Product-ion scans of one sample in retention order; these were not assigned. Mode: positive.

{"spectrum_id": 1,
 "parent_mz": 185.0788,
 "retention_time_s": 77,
 "mzs": [185.0775, 182.1264, 167.1045, 163.0298, 125.9933, 113.9651, 112.0275, 105.0311, 84.9587, 79.0545],
 "intensities": [19, 14, 13, 12, 11, 10, 13, 11, 100, 11]}

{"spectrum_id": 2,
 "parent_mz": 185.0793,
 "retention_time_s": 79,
 "mzs": [175.0100, 145.9583, 143.9636, 139.0907, 135.9865, 132.9758, 125.0223, 114.9689, 97.0613, 84.9605],
 "intensities": [22, 17, 16, 18, 17, 17, 19, 17, 26, 100]}

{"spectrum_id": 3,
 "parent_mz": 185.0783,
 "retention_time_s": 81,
 "mzs": [185.0808, 161.0526, 159.9749, 143.9957, 141.9579, 131.9721, 125.9846, 122.9131, 93.0213, 84.9590],
 "intensities": [10, 8, 13, 14, 8, 7, 10, 10, 9, 100]}

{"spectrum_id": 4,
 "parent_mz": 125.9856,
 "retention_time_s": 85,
 "mzs": [123.9885, 115.0104, 110.9732, 110.0587, 109.0271, 98.9754, 85.0472, 84.9585],
 "intensities": [9, 10, 11, 14, 5, 8, 12, 100]}

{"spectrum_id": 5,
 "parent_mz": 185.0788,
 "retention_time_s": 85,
 "mzs": [185.0764, 163.0069, 137.0250, 118.9669, 113.9626, 103.9741, 102.9710, 99.0128, 97.9671, 84.9601],
 "intensities": [59, 18, 16, 18, 33, 16, 29, 19, 27, 100]}

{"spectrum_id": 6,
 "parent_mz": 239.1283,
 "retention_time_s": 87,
 "mzs": [164.1295, 163.0741, 158.0138, 137.0189, 133.0788, 120.0790, 110.0702, 105.0341, 99.0425, 79.0173],
 "intensities": [16, 100, 13, 16, 16, 14, 23, 29, 14, 13]}

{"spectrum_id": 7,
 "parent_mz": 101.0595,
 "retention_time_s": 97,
 "mzs": [101.0610, 88.0218, 84.9594],
 "intensities": [100, 14, 16]}

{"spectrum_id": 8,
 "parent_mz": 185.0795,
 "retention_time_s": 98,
 "mzs": [185.0782, 161.9639, 141.9598, 125.0230, 115.9689, 112.0294, 102.9656, 101.0026, 98.9667, 84.9595],
 "intensities": [31, 13, 17, 14, 22, 26, 12, 16, 12, 100]}

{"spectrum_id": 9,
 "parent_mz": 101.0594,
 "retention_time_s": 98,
 "mzs": [101.0578, 84.9597],
 "intensities": [100, 9]}

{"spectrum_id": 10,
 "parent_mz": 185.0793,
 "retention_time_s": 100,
 "mzs": [185.0829, 181.0374, 178.9814, 166.0410, 160.9775, 140.0398, 125.9861, 102.9709, 84.9586, 84.0827],
 "intensities": [24, 13, 9, 8, 8, 12, 31, 17, 100, 8]}

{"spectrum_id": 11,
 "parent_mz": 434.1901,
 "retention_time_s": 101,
 "mzs": [434.1924, 355.0086, 233.0898, 218.0941, 201.0598, 169.0992, 151.9996, 127.0861, 112.0410, 90.1130],
 "intensities": [100, 5, 9, 8, 11, 13, 5, 29, 9, 6]}

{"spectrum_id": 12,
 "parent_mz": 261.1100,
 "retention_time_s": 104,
 "mzs": [261.1116, 242.1424, 221.0352, 214.1407, 180.9980, 176.9820, 144.1230, 132.1028, 129.0529, 88.0392],
 "intensities": [100, 63, 19, 38, 17, 31, 28, 28, 40, 19]}

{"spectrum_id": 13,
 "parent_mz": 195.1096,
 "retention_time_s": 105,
 "mzs": [195.1115, 188.9816, 179.9851, 178.0865, 167.0227, 158.9196, 135.0425, 107.0824, 105.9661, 96.0156],
 "intensities": [100, 10, 10, 11, 10, 10, 16, 10, 12, 11]}

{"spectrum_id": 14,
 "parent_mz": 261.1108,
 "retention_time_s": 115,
 "mzs": [261.1097, 242.1378, 215.1434, 208.0991, 187.0249, 144.1000, 130.9972, 118.9664, 112.0793, 111.0820],
 "intensities": [100, 15, 13, 15, 12, 15, 12, 13, 14, 12]}

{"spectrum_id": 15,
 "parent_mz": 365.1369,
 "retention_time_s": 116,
 "mzs": [365.1328, 281.1486, 233.0823, 204.0385, 200.1021, 188.0270, 184.9911, 173.0601, 163.0062, 145.0658],
 "intensities": [100, 16, 19, 11, 11, 10, 9, 11, 11, 12]}

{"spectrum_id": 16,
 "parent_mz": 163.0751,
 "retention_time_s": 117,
 "mzs": [163.0780, 152.0254, 111.0558, 106.0351, 105.0332, 102.9709, 102.0872, 84.9596, 81.0671, 77.0372],
 "intensities": [64, 12, 10, 9, 100, 14, 9, 72, 9, 10]}

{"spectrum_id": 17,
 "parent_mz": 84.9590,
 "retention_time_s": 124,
 "mzs": [84.9588, 84.9378, 84.0810, 84.0178],
 "intensities": [100, 10, 25, 13]}

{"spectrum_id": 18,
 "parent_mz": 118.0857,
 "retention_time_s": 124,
 "mzs": [118.0858, 101.0598, 99.9450, 99.0433],
 "intensities": [100, 11, 2, 3]}

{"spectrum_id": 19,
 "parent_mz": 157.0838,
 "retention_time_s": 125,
 "mzs": [157.0831, 145.9554, 139.0760, 131.0015, 129.0893, 120.0266, 114.9969, 100.9694, 98.9831, 86.9730],
 "intensities": [100, 10, 10, 11, 12, 16, 13, 8, 9, 15]}

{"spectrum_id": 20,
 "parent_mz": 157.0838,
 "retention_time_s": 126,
 "mzs": [157.0858, 153.0409, 152.0398, 115.0959, 99.9570, 97.0647, 93.0209, 88.9519, 84.0142, 79.0553],
 "intensities": [100, 45, 21, 20, 17, 50, 16, 21, 15, 14]}

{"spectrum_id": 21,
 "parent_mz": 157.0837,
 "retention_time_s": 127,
 "mzs": [157.0828, 138.0217, 126.9613, 112.0261, 99.0772, 95.9730, 95.0876, 95.0274],
 "intensities": [100, 13, 9, 11, 9, 10, 16, 21]}

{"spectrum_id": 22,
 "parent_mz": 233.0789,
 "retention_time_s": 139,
 "mzs": [233.0800, 190.9621, 181.0376, 163.0279, 162.9712, 143.9998, 127.0074, 125.9860, 100.9329, 84.9594],
 "intensities": [100, 6, 14, 11, 7, 7, 12, 13, 5, 26]}

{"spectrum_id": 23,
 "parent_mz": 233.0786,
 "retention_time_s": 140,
 "mzs": [233.0801, 209.0706, 181.0389, 173.0142, 163.0313, 127.0091, 125.9855, 112.0736, 88.9508, 84.9593],
 "intensities": [100, 6, 4, 4, 12, 7, 8, 4, 4, 19]}

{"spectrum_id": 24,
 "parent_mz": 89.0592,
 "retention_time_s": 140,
 "mzs": [89.0598, 79.0189, 76.5125],
 "intensities": [100, 21, 21]}

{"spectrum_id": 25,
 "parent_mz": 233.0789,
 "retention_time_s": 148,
 "mzs": [233.0794, 207.0343, 205.1065, 159.1005, 143.0610, 136.0589, 132.0678, 131.0512, 106.0342, 84.9606],
 "intensities": [100, 9, 15, 10, 11, 9, 11, 11, 10, 14]}

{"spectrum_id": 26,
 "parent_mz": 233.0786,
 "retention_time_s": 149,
 "mzs": [233.0798, 186.0837, 185.0844, 164.0694, 156.0757, 148.0786, 110.0725, 105.0362, 87.1004, 86.0971],
 "intensities": [100, 23, 45, 19, 22, 18, 26, 22, 43, 30]}

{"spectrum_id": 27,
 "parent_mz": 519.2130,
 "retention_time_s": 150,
 "mzs": [206.1026, 205.0972, 189.0751, 188.0708, 159.0925, 146.0599, 144.0792, 143.0743, 142.0659, 118.0643],
 "intensities": [7, 61, 12, 100, 8, 49, 9, 6, 6, 14]}

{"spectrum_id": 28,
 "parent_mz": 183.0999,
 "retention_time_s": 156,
 "mzs": [183.0993, 167.1087, 165.1010, 159.9679, 155.1259, 140.0648, 130.9677, 125.0943, 124.0760, 113.9681],
 "intensities": [100, 15, 12, 10, 8, 8, 13, 8, 9, 8]}

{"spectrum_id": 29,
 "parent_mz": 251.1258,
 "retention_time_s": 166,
 "mzs": [251.1294, 234.1086, 232.1226, 193.1698, 191.0734, 183.2262, 177.0875, 154.0445, 148.1191, 122.0925],
 "intensities": [100, 5, 11, 5, 6, 5, 5, 4, 6, 5]}

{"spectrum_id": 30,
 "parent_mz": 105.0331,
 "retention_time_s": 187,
 "mzs": [105.0327, 95.0490, 93.0678, 77.0366],
 "intensities": [100, 19, 3, 21]}

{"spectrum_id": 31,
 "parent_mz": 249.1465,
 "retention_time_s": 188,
 "mzs": [249.1484, 199.0666, 193.0357, 158.9974, 149.1009, 137.0611, 134.0583, 133.0632, 123.0786, 83.0506],
 "intensities": [100, 7, 5, 6, 8, 5, 11, 7, 8, 9]}

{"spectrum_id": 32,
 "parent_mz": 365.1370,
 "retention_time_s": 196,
 "mzs": [365.1386, 363.2135, 363.1658, 347.1825, 211.0392, 191.0735, 181.0459, 141.0701, 123.0432, 111.0799],
 "intensities": [100, 13, 9, 10, 8, 7, 12, 12, 8, 8]}

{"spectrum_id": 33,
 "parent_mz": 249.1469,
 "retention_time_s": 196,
 "mzs": [249.1444, 234.1878, 204.1754, 198.1296, 183.0850, 160.0359, 154.1224, 130.9970, 100.9687, 89.0421],
 "intensities": [100, 15, 27, 16, 15, 16, 57, 14, 16, 16]}

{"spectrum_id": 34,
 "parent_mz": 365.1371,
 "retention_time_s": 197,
 "mzs": [365.1384, 363.2199, 363.1834, 267.0742, 203.0665, 190.1289, 176.0731, 165.0911, 123.0909, 93.0715],
 "intensities": [100, 16, 14, 6, 7, 9, 6, 7, 9, 6]}

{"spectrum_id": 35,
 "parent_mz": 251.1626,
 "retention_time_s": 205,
 "mzs": [251.1646, 194.0524, 183.0524, 182.0487, 179.0029, 165.0205, 134.0440, 109.0664, 105.0340, 77.0384],
 "intensities": [47, 16, 13, 100, 10, 11, 14, 6, 9, 9]}

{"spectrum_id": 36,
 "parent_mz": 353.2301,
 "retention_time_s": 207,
 "mzs": [353.2313, 351.2135, 333.2100, 284.1923, 233.1105, 163.0747, 159.1186, 149.0974, 125.0974, 118.0850],
 "intensities": [100, 12, 5, 5, 6, 5, 11, 13, 10, 10]}

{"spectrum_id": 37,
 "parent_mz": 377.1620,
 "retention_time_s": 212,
 "mzs": [295.0840, 259.1055, 258.1019, 215.0218, 206.0890, 197.0844, 197.0107, 179.0017, 160.9913, 105.0333],
 "intensities": [3, 4, 100, 5, 6, 10, 6, 9, 8, 4]}

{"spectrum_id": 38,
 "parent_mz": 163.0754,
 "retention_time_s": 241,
 "mzs": [163.0736, 156.0279, 125.0681, 121.0302, 120.0011, 114.0357, 108.0386, 106.0337, 105.0325, 98.9837],
 "intensities": [96, 7, 8, 6, 6, 9, 9, 12, 100, 6]}

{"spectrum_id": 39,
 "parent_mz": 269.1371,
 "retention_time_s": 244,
 "mzs": [269.1345, 267.1501, 251.1959, 237.0748, 222.1863, 190.1242, 159.1170, 149.0608, 143.1088, 131.0035],
 "intensities": [100, 10, 6, 6, 6, 11, 5, 10, 5, 6]}

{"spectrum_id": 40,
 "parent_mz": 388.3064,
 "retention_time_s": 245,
 "mzs": [388.3064, 386.2991, 355.2566, 311.2258, 285.1173, 144.1045, 119.0486, 105.0679, 93.0716, 85.0275],
 "intensities": [100, 5, 6, 6, 5, 4, 4, 15, 6, 50]}

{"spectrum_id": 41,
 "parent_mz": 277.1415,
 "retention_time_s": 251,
 "mzs": [277.1446, 211.2057, 185.0587, 149.0644, 146.0611, 125.0580, 121.0979, 120.0883, 100.9890, 95.0840],
 "intensities": [100, 11, 11, 9, 9, 13, 9, 12, 9, 11]}

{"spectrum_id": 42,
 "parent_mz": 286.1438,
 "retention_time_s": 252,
 "mzs": [286.1480, 237.1471, 201.0543, 171.0434, 143.0484, 135.0430, 121.0682, 115.0533, 112.0768, 79.0524],
 "intensities": [82, 18, 100, 39, 63, 55, 17, 96, 25, 17]}

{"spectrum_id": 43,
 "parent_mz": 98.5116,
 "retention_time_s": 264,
 "mzs": [97.0106, 96.0086, 89.0027, 87.0039, 86.0025, 85.0224, 82.9984, 82.0350, 81.9353, 77.9973],
 "intensities": [13, 23, 10, 100, 10, 12, 13, 10, 6, 27]}

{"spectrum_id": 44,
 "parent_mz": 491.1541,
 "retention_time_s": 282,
 "mzs": [335.0999, 334.0971, 215.0233, 197.0120, 179.0012, 160.9912, 149.0600, 105.0332],
 "intensities": [9, 100, 3, 3, 4, 5, 13, 14]}

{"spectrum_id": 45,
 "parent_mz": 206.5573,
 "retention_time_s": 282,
 "mzs": [201.0044, 197.0105, 195.0506, 179.0007, 160.9886, 108.0429, 106.0378, 105.0335, 81.0313, 77.0385],
 "intensities": [4, 17, 9, 20, 14, 3, 9, 100, 7, 8]}

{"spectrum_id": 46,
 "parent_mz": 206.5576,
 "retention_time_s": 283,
 "mzs": [204.0592, 197.0110, 195.0485, 179.0025, 160.9926, 116.9994, 106.0375, 105.0332, 95.0467, 77.0367],
 "intensities": [4, 8, 6, 9, 13, 8, 14, 100, 7, 4]}

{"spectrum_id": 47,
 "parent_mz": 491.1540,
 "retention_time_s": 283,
 "mzs": [335.0988, 334.0976, 249.0433, 215.0219, 197.0125, 178.9992, 160.9921, 149.0599, 105.0329, 85.0274],
 "intensities": [7, 100, 7, 7, 10, 9, 13, 41, 51, 21]}

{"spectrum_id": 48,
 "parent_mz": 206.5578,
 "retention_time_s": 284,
 "mzs": [197.0136, 194.0641, 178.9992, 177.1290, 161.0012, 108.9744, 106.0347, 105.0327, 98.9487, 93.0588],
 "intensities": [43, 12, 34, 12, 15, 17, 12, 100, 12, 11]}

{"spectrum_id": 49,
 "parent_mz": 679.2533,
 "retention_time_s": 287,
 "mzs": [620.2300, 366.1370, 365.1364, 363.2112, 355.2926, 338.1056, 337.2751, 337.1051, 263.2385, 197.0106],
 "intensities": [6, 23, 100, 6, 6, 14, 8, 67, 10, 5]}

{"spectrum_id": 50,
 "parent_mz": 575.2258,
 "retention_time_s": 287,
 "mzs": [573.3292, 572.3546, 338.1088, 337.1060, 337.0374, 262.1152, 261.1126, 245.1337, 227.1248, 151.1100],
 "intensities": [6, 6, 33, 100, 6, 6, 55, 7, 9, 6]}

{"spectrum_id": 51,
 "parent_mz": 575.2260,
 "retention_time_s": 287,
 "mzs": [467.3197, 338.1028, 337.1072, 262.1089, 261.1072, 261.0603, 249.0132, 135.0814, 105.0668, 93.0762],
 "intensities": [5, 12, 100, 6, 46, 6, 4, 4, 4, 5]}

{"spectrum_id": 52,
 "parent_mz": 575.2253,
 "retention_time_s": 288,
 "mzs": [365.1353, 338.1053, 337.1684, 337.1051, 262.1100, 261.1100, 227.1234, 171.0991, 135.0824, 113.0592],
 "intensities": [9, 13, 5, 100, 13, 54, 7, 6, 5, 6]}

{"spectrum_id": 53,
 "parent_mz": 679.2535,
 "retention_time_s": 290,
 "mzs": [677.3940, 609.3217, 405.1927, 366.1404, 365.1389, 353.1530, 338.1107, 337.1049, 197.0105, 160.9913],
 "intensities": [4, 4, 4, 24, 100, 7, 10, 68, 5, 7]}

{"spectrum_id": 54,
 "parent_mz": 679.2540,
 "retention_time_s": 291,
 "mzs": [677.3621, 676.4102, 470.3388, 384.2341, 366.1402, 365.1384, 363.1818, 337.1047, 151.1096, 125.0959],
 "intensities": [5, 7, 5, 5, 24, 100, 5, 30, 7, 5]}

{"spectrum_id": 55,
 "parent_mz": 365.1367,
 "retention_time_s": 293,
 "mzs": [365.1384, 363.2513, 320.1001, 220.8898, 184.0691, 138.0794, 135.1210, 132.0610, 97.0221, 95.0845],
 "intensities": [100, 10, 8, 7, 7, 6, 6, 7, 6, 6]}

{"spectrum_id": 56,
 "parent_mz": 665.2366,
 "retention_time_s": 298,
 "mzs": [353.1225, 352.1249, 351.1202, 338.1074, 337.1046, 133.0872],
 "intensities": [5, 24, 100, 17, 69, 6]}

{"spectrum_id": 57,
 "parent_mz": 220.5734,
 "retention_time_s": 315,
 "mzs": [215.0199, 211.9709, 197.0110, 180.0060, 178.9996, 161.9930, 160.9920, 105.0326, 81.0306, 77.0396],
 "intensities": [34, 15, 46, 16, 33, 19, 50, 100, 18, 14]}

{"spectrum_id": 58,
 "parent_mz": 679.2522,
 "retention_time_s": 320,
 "mzs": [676.3970, 366.1457, 365.1377, 338.2076, 338.1090, 337.2054, 337.1065, 335.2223, 184.0743],
 "intensities": [9, 15, 100, 4, 10, 8, 70, 5, 4]}

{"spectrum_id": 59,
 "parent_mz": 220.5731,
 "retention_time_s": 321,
 "mzs": [215.0248, 209.0625, 198.0182, 197.0102, 179.0049, 163.0780, 161.0934, 160.9895, 105.0327, 77.0397],
 "intensities": [24, 9, 7, 25, 17, 6, 6, 8, 100, 11]}

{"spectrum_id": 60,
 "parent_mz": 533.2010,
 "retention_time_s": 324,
 "mzs": [503.1390, 363.1308, 362.1286, 301.1098, 215.0234, 197.0123, 179.0017, 163.0755, 160.9913, 105.0331],
 "intensities": [18, 11, 100, 22, 8, 12, 11, 39, 11, 61]}

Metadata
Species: Homo sapiens
Instrument: maXis
Study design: Longitudinal fecal metabolomics of human infant stool samples collected at about months of age. The design is observational, with sample groups such as delivery mode (C-section or vaginal) and recent antibiotic use.
Treatment: antibiotic use within <1 month
Material: stool
Extract: 90% EtOH
Clinical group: vaginal birth
Data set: CMI - UVA Fecal Metabolomics Longitudinal Dataset
